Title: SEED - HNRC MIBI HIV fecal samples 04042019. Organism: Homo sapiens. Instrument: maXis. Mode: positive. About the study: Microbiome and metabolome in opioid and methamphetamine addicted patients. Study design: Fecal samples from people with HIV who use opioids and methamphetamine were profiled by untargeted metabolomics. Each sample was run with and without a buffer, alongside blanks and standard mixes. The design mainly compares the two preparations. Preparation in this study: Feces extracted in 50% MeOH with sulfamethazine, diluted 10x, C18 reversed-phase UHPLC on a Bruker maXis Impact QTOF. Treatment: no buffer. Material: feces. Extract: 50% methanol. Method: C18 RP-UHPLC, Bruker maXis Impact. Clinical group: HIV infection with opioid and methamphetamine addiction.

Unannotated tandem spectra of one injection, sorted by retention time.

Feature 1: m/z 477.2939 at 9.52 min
#peak_mz  rel_int
80.9463  5
147.1127  14
184.8865  19
242.8450  5
251.0471  11
253.0406  100
254.0438  14
307.1079  5
309.1029  60
310.1058  12
365.1649  40
366.1704  15

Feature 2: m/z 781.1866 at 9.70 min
#peak_mz  rel_int
223.0590  3
242.8455  2
267.0018  3
281.0486  3
283.0466  3
284.8105  2
299.0617  3
341.0229  3
342.7722  2
355.0690  4
356.0686  5
357.0649  3
360.0294  2
361.0258  3
373.1028  2
400.7290  3
781.1885  100

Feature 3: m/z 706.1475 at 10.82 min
#peak_mz  rel_int
80.9472  7
200.9491  20
206.8940  8
216.9210  42
226.9493  19
704.4646  8
706.1478  100

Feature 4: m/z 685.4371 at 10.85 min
#peak_mz  rel_int
158.9615  1
216.9203  2
218.9173  2
226.9514  2
242.8421  1
682.4691  1
682.8007  1
683.1208  1
685.4368  100

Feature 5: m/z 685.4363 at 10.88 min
#peak_mz  rel_int
685.4364  100

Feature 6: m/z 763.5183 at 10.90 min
#peak_mz  rel_int
101.0691  100
102.0719  6
158.9625  7
200.9513  6
216.9209  19
226.9485  29
352.8972  8
663.4608  6
706.1466  6
706.4828  7
760.1677  10

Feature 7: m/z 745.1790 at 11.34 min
#peak_mz  rel_int
158.9642  4
226.9482  16
559.5161  5
560.5143  5
745.1788  100
